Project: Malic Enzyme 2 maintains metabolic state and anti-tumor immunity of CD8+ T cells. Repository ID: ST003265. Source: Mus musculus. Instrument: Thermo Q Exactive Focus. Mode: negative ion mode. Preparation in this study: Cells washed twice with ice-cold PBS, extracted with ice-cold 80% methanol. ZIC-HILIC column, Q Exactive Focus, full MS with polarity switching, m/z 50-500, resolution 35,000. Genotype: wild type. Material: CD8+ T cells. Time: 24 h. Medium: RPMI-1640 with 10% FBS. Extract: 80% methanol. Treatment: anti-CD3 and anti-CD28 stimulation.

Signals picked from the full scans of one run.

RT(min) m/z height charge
5.42 106.041 1.1e6 -
5.42 866.506 1.4e5 -
5.45 849.761 2.0e5 -
5.46 865.009 1.8e5 -
5.46 821.005 1.4e5 -
5.48 875.763 1.8e5 -
5.48 837.677 1.5e5 -
5.48 695.654 1.4e5 -
5.49 433.493 1.3e5 -
5.51 733.998 1.4e5 -
5.52 840.745 1.6e5 -
5.52 704.501 1.5e5 -
5.54 836.258 1.7e5 -
5.55 106.041 1.2e6 -
5.55 904.262 1.4e5 -
5.57 746.341 1.4e5 -
5.58 696.985 1.7e5 -
5.58 467.465 1.6e5 -
5.58 517.646 1.5e5 -
5.58 870.015 1.4e5 -
5.60 878.506 1.8e5 -
5.60 483.321 1.3e5 -
5.63 927.678 1.5e5 -
5.64 392.319 1.6e5 -
5.64 890.260 1.4e5 -
5.66 660.664 2.0e5 -
5.66 625.329 1.4e5 -
5.68 750.335 1.6e5 -
5.68 893.751 1.6e5 -
5.69 865.508 1.7e5 2
5.71 534.327 1.5e5 -
5.71 360.460 1.4e5 -
5.71 785.504 1.3e5 -
5.75 888.515 1.5e5 -
5.77 918.512 1.4e5 -
5.78 839.660 2.0e5 -
5.78 499.312 2.0e5 -
5.80 784.673 1.4e5 -
5.80 443.326 1.3e5 -
5.81 731.004 1.9e5 -
5.81 608.327 1.4e5 -
5.83 501.309 1.4e5 -
5.86 838.254 2.2e5 -
5.90 126.905 4.8e5 -
5.90 839.659 1.4e5 -
5.92 894.007 1.8e5 -
5.92 840.325 1.3e5 -
5.93 729.006 1.6e5 -
5.93 413.981 1.4e5 -
5.93 876.672 1.4e5 -
5.93 848.763 1.4e5 -
5.95 83.025 7.2e5 -
5.95 819.009 1.5e5 -
5.96 217.043 1.3e6 1
5.96 840.246 1.7e5 -
5.96 766.339 1.4e5 -
5.98 877.509 1.5e5 -
5.99 106.041 1.0e6 -
5.99 838.341 2.2e5 -
5.99 944.014 1.3e5 -
6.01 879.502 1.5e5 -
6.01 982.679 1.4e5 -
6.01 852.756 1.4e5 -
6.04 784.673 1.3e5 -
6.07 694.337 1.8e5 -
6.07 696.319 1.8e5 -
6.07 412.983 1.5e5 -
6.08 841.005 3.2e5 -
6.08 838.330 1.4e5 -
6.08 840.323 1.3e5 -
6.10 571.993 1.6e5 -
6.10 875.264 1.5e5 -
6.10 877.010 1.3e5 -
6.12 849.761 1.5e5 -
6.15 126.905 1.3e6 -
6.15 889.014 2.5e5 -
6.15 499.990 1.3e5 -
6.18 746.341 1.4e5 -
6.19 891.511 4.5e5 -
6.19 878.007 2.0e5 -
6.25 874.675 3.9e5 -
6.25 840.746 1.8e5 -
6.27 866.507 1.5e5 -
6.27 840.326 1.3e5 -
6.28 661.330 1.7e5 -
6.28 906.758 1.3e5 -
6.30 783.342 1.4e5 -
6.31 787.002 3.5e5 -
6.31 851.259 2.3e5 -
6.31 819.009 1.7e5 -
6.33 783.008 7.3e5 -
6.33 391.653 1.7e5 -
6.33 902.265 1.4e5 -
6.33 499.325 1.4e5 -
6.34 640.334 2.7e5 -
6.34 502.320 1.6e5 -
6.36 430.318 1.5e5 -
6.36 390.988 1.4e5 -
6.36 876.672 1.4e5 -
6.36 463.471 1.3e5 -
